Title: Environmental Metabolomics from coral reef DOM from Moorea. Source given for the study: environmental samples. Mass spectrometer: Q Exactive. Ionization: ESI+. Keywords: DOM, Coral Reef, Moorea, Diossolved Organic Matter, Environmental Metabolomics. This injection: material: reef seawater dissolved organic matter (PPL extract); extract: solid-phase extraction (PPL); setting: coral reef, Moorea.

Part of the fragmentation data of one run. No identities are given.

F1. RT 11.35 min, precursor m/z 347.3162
# m/z  Intensität (%)
85.1013  15
89.0598  100
107.0703  5
133.0860  18
151.0966  30

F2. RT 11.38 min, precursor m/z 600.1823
# m/z  Intensität (%)
91.0574  17
95.0857  4
239.0587  14
241.0383  4
257.0326  6
269.0692  100
285.0097  35
297.0457  15
299.0622  12
355.0698  51
371.1024  14

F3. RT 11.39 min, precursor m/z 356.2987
# m/z  Intensität (%)
81.0701  87
83.0857  49
93.0701  20
95.0856  95
97.1012  43
100.0758  12
105.0701  13
107.0856  26
109.1012  61
111.1168  17
114.0915  12
119.0854  18
121.1013  38
123.1169  31
133.1011  26
135.1167  27
137.0963  13
137.1324  17
147.1167  25
149.1328  14
161.1325  21
173.1358  12
175.1485  20
273.2575  58
291.2682  100
308.2948  60
339.2721  25
356.2964  22

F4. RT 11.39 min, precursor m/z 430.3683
# m/z  Intensität (%)
81.0701  19
83.0855  4
91.0536  10
93.0700  100
95.0856  11
98.0966  19
105.0701  8
107.0856  15
109.1012  10
110.0965  19
119.0856  4
121.1015  7
123.1168  5
125.0963  4
133.1013  86
147.1170  4
150.1277  12
151.1118  56
168.1384  48
263.2371  5
430.3631  48

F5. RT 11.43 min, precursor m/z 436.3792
# m/z  Intensität (%)
87.0442  10
95.0857  7
109.1013  14
137.0961  5
140.1070  5
154.1228  84
163.0965  6
171.1382  12
172.1334  100

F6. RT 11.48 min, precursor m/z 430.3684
# m/z  Intensität (%)
81.0701  10
93.0700  96
95.0855  9
105.0701  9
107.0856  14
109.1013  10
110.0965  27
121.1011  5
123.1170  8
125.0962  4
133.1012  83
135.1168  4
150.1277  14
151.1118  58
168.1385  78
263.2365  4
360.0285  9
430.3683  100

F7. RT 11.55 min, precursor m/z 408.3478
# m/z  Intensität (%)
84.0809  5
85.0652  5
112.0758  95
126.0913  14
144.1021  100
144.1384  9

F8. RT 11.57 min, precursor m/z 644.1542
# m/z  Intensität (%)
91.0575  95
107.0524  19
149.0450  32
167.0556  92
181.0718  9
223.0645  11
225.0435  17
237.0793  35
239.0951  13
253.0755  5
282.9941  16
283.0309  10
285.0086  11
297.0470  40
299.0612  73
313.0421  26
331.0509  6
355.0732  6
357.0145  24
359.0287  74
371.0648  44
387.0598  100
415.0383  6
418.9951  34
461.0785  19
475.0043  67
493.0143  24
563.0745  89

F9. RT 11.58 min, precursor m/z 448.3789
# m/z  Intensität (%)
81.0700  5
95.0858  5
109.1011  11
154.1228  46
186.1490  100
416.3524  7
448.3849  40

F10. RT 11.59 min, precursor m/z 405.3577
# m/z  Intensität (%)
85.1014  13
89.0598  100
107.0703  6
133.0861  38
136.1121  7
151.0970  7
177.1122  11
195.1227  23
364.2757  7

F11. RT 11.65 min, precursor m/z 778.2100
# m/z  Intensität (%)
91.0574  75
149.0450  11
167.0556  25
223.0641  37
225.0431  27
239.0957  8
268.9780  6
281.0509  10
285.0095  42
287.0073  7
297.0822  7
299.0616  84
301.0588  9
344.9766  23
355.0704  100
356.0706  9
357.0684  18
359.0288  48
360.0293  7
361.0264  14
371.1020  11
373.0811  14
415.0372  36
418.9955  37
429.0891  28
430.0900  6
431.0882  15
489.0561  24

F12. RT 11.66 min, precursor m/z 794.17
# m/z  Intensität (%)
91.0575  100
107.0524  14
114.0734  4
149.0449  24
163.0616  5
167.0557  62
181.0711  21
221.0845  6
223.0643  7
225.0436  17
237.0793  15
239.0947  27
285.0091  14
297.0457  6
299.0619  34
344.9774  19
359.0303  23
371.0648  29
387.0605  4
415.0370  13
418.9968  28
445.0860  14
460.9523  4
475.0008  6
505.0505  6
534.9709  26
608.9876  19
727.1074  6

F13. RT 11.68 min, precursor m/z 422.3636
# m/z  Intensität (%)
81.0701  18
83.0857  11
98.0965  12
111.0806  7
126.0915  63
140.1069  14
158.1178  100
158.1541  19

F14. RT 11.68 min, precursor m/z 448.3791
# m/z  Intensität (%)
81.0702  5
95.0856  5
109.1014  9
149.0968  4
154.1229  39
166.1232  4
186.1491  100
416.3526  6
448.3858  51

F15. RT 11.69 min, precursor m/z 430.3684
# m/z  Intensität (%)
81.0700  9
91.0540  21
93.0700  47
95.0855  12
107.0857  10
110.0967  8
119.0857  85
121.1013  7
136.1123  100
149.0966  8
151.1121  26
166.1233  7
168.1385  54
398.3421  10

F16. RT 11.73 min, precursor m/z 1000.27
# m/z  Intensität (%)
91.0575  64
114.0736  4
149.0451  10
167.0558  18
223.0639  38
225.0432  46
227.0225  8
268.9785  9
281.0511  11
283.0304  6
285.0096  51
299.0614  99
303.0195  7
341.0186  6
342.9966  8
344.9761  6
355.0704  100
359.0287  67
371.1023  16
373.0810  10
415.0392  4
429.0898  25
447.3477  4

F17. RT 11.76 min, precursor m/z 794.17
# m/z  Intensität (%)
91.0574  67
107.0522  16
114.0730  7
149.0446  13
163.0604  8
167.0555  34
181.0718  19
225.0437  4
237.0788  4
285.0091  10
297.0462  8
299.0635  14
342.9989  8
344.9786  20
357.0122  19
357.0521  11
359.0289  86
371.0646  61
415.0369  24
418.9976  4
445.0843  100
475.0011  7
534.9689  8
608.9867  8

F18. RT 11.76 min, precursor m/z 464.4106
# m/z  Intensität (%)
81.0701  11
93.0700  58
105.0701  5
107.0858  8
109.1015  4
133.1014  55
151.1116  26
168.1023  5
168.1385  58
182.1544  28
200.1647  100
282.2793  10

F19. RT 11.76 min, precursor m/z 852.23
# m/z  Intensität (%)
91.0575  49
167.0560  18
223.0639  54
225.0432  40
227.0228  9
268.9789  9
281.0503  11
283.0324  6
285.0093  41
297.0828  13
299.0619  100
355.0705  86
357.0681  9
359.0293  28
361.0272  8
371.1024  12
373.0795  11
429.0899  20
445.0830  8
447.0838  8

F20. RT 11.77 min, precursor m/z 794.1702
# m/z  Intensität (%)
91.0575  67
107.0524  11
149.0450  13
167.0558  25
181.0712  16
225.0426  10
237.0802  10
285.0099  9
297.0464  12
299.0613  11
341.0168  4
342.9961  5
344.9760  22
357.0121  11
357.0566  5
359.0285  89
359.0705  4
371.0652  59
415.0375  15
418.9957  5
445.0840  100
608.9846  10
713.0608  5

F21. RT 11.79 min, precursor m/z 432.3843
# m/z  Intensität (%)
81.0701  9
83.0857  4
91.0542  7
93.0700  100
95.0858  4
98.0965  11
105.0700  7
107.0857  9
109.1013  6
110.0965  20
133.1013  86
150.1280  15
151.1119  65
168.1385  49
247.2418  5
265.2527  5
282.2791  18
432.3848  22

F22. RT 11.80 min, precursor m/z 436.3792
# m/z  Intensität (%)
95.0856  24
97.1013  12
123.0805  5
140.1071  55
172.1334  100
436.3854  7

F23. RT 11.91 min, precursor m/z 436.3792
# m/z  Intensität (%)
81.0701  8
89.0596  4
95.0856  27
97.1014  9
123.0803  4
140.1070  46
154.1592  6
172.1334  97
172.1696  100

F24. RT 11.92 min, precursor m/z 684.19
# m/z  Intensität (%)
91.0575  14
107.0524  8
167.0556  5
181.0714  5
225.0428  5
239.0953  5
282.9940  5
283.0303  7
285.0093  9
297.0458  100
299.0615  5
315.0558  4
353.0726  99
355.0711  5
359.0294  16
371.0652  57
427.0915  85
429.0872  5
501.1109  13

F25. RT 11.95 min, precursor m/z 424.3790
# m/z  Intensität (%)
109.1013  11
137.0963  5
154.1228  67
186.1490  100

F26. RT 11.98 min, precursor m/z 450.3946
# m/z  Intensität (%)
109.1013  11
154.1228  65
186.1490  100

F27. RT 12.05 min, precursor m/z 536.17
# m/z  Intensität (%)
91.0574  10
149.0450  18
167.0555  29
225.0431  5
239.0950  8
281.0506  11
283.0302  8
299.0614  100
344.9767  16
359.0288  8
415.0368  14
503.1075  4

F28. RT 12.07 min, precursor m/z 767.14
# m/z  Intensität (%)
91.0574  34
92.0567  3
93.0542  5
167.0557  13
169.0523  4
213.2315  2
223.0630  5
225.0428  4
251.1574  2
286.0092  3
287.0066  5
300.0611  4
301.0583  4
302.0580  3
355.0698  4
356.0733  4
357.0695  9
358.0694  10
359.0650  3
418.9984  3
419.9898  3
420.9926  4
421.9938  5
422.9895  5
480.0024  3
565.6340  3
568.0641  3
767.1368  100

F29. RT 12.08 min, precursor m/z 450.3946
# m/z  Intensität (%)
109.1013  12
137.0962  4
154.1228  67
186.1490  100

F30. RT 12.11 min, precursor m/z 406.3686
# m/z  Intensität (%)
91.0543  20
93.0700  29
110.0965  6
119.0857  81
125.0963  6
136.1123  100
142.1229  4
151.1119  34
168.1385  47
256.2638  11
374.3428  6

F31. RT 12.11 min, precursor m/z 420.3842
# m/z  Intensität (%)
79.0545  21
81.0701  6
95.0856  6
107.0856  28
124.1123  66
138.1279  51
139.1119  100
156.1386  37
388.3576  11

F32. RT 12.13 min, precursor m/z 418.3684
# m/z  Intensität (%)
81.0701  6
91.0544  14
93.0700  43
95.0856  20
109.1014  12
110.0966  7
111.0805  6
119.0857  30
136.1123  31
137.0962  16
154.1228  100
282.2793  9

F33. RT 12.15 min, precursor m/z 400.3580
# m/z  Intensität (%)
91.0543  13
93.0700  10
119.0857  100
136.1122  33

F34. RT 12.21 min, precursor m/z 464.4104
# m/z  Intensität (%)
81.0701  5
93.0700  5
119.0856  7
136.1122  9
168.1385  89
200.1647  100
432.3839  8

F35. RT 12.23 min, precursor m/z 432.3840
# m/z  Intensität (%)
91.0543  22
93.0700  38
95.0855  5
110.0965  4
119.0857  80
136.1123  100
138.1279  5
151.1119  31
168.1385  44
400.3581  6

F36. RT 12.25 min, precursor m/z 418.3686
# m/z  Intensität (%)
81.0701  6
83.0857  4
91.0543  11
93.0701  41
95.0855  21
109.1014  9
110.0965  7
111.0805  4
119.0858  31
136.1123  31
137.0963  18
154.1228  100
265.2529  5
282.2793  15

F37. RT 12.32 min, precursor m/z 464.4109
# m/z  Intensität (%)
168.1385  80
200.1647  100
432.3848  8

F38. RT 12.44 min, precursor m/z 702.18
# m/z  Intensität (%)
91.0575  91
114.0735  6
149.0451  31
167.0557  73
221.0848  12
223.0642  14
225.0434  26
239.0954  44
268.9788  6
281.0505  10
283.0302  9
285.0098  30
299.0617  100
344.9771  35
355.0706  51
359.0291  38
371.0651  26
371.1039  5
373.0818  5
415.0374  44
429.0898  6
445.0844  11
460.9519  29
475.0040  13
478.9622  16
493.0146  5
549.0233  15
637.0952  5

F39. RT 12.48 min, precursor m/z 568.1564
# m/z  Intensität (%)
91.0576  34
107.0524  8
149.0452  15
163.0609  30
167.0558  36
181.0714  77
237.0795  12
283.0309  8
297.0461  36
299.0618  34
344.9772  70
359.0288  8
415.0373  53
431.0326  7
519.1033  100

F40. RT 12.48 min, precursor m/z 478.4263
# m/z  Intensität (%)
81.0701  4
182.1543  80
214.1805  100
446.4003  7

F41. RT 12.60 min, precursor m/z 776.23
# m/z  Intensität (%)
91.0574  89
114.0735  6
149.0450  15
167.0556  35
223.0639  31
225.0432  36
227.0224  6
239.0952  7
268.9784  13
281.0508  11
283.0305  8
285.0096  81
297.0823  7
299.0616  100
303.0200  7
324.9864  4
341.0183  5
342.9976  7
344.9769  6
355.0704  92
359.0289  62
371.1016  24
373.0810  10
415.0372  5
429.0890  21
445.1203  4
447.3473  4

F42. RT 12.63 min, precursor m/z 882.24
# m/z  Intensität (%)
91.0576  81
107.0527  7
122.9454  7
149.0453  8
163.0609  21
167.0558  31
181.0715  31
223.0635  19
225.0429  10
237.0788  53
239.0956  8
285.0106  53
297.0471  45
299.0615  59
344.9762  8
355.0700  71
359.0291  75
371.0645  100
371.1047  9
415.0382  12
418.9954  21
429.0899  21
445.0828  44
756.5215  6

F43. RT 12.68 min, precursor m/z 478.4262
# m/z  Intensität (%)
95.0857  4
109.1014  10
137.0963  5
154.1230  66
186.1492  100
446.4003  5

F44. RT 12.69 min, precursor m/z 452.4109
# m/z  Intensität (%)
109.1014  11
137.0963  4
154.1230  65
186.1492  100

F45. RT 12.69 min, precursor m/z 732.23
# m/z  Intensität (%)
91.0576  14
167.0560  5
223.0642  8
225.0436  6
237.0797  100
253.0746  22
285.0103  14
299.0614  25
355.0704  31
359.0286  17
373.0802  4
429.0900  12

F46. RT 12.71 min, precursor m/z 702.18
# m/z  Intensität (%)
91.0575  100
149.0449  12
167.0556  35
223.0641  19
225.0428  24
239.0952  20
268.9773  9
281.0509  11
285.0094  55
286.0098  15
287.0075  23
299.0612  96
300.0620  16
301.0592  26
303.0206  7
344.9760  14
355.0704  84
356.0712  25
357.0685  43
359.0289  41
360.0296  11
361.0268  26
371.1044  11
373.0947  11
415.0371  24
429.0891  10
431.0872  13
460.9510  9

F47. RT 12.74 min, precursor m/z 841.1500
# m/z  Intensität (%)
91.0575  25
92.0572  3
93.0545  4
149.0456  5
167.0556  12
168.0567  4
169.0524  6
223.0648  3
226.0434  3
285.0110  3
286.0117  3
287.0089  4
288.0071  3
299.0628  3
300.0627  4
301.0599  5
355.0731  4
356.0704  5
357.0687  6
358.0712  5
359.0682  3
361.0289  4
362.0293  2
420.9940  5
421.9945  4
422.9932  3
478.0006  4
841.1556  100

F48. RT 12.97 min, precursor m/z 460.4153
# m/z  Intensität (%)
91.0543  21
93.0700  32
95.0856  5
119.0856  76
136.1122  100
138.1276  5
151.1118  31
168.1385  40
428.3895  8

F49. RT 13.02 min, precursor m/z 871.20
# m/z  Intensität (%)
91.0575  21
167.0563  10
218.9337  3
226.9511  6
237.0793  5
260.9936  3
275.8739  3
286.0092  4
287.0085  11
299.0607  4
300.0619  10
301.0618  4
324.8015  3
349.3975  3
356.0721  4
357.0696  14
358.0693  12
359.0260  3
360.0277  3
361.0257  5
362.0260  5
373.1039  4
386.9532  3
820.5646  4
871.2026  100

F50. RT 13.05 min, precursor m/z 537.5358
# m/z  Intensität (%)
281.2951  30
282.2791  100
299.3055  21
537.5336  8

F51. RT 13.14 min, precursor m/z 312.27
# m/z  Intensität (%)
84.9598  12
102.9703  1
117.0547  1
163.9193  2
173.9039  2
174.9003  5
191.9141  7
192.9108  10
202.8956  1
209.9251  3
210.9215  3
219.9091  8
220.9059  6
229.8933  1
230.8902  2
237.9205  5
238.9160  2
246.9048  1
247.9036  18
248.9006  22
265.9142  13
266.9112  8
270.9189  1
271.9165  1
288.9284  1
312.2682  100
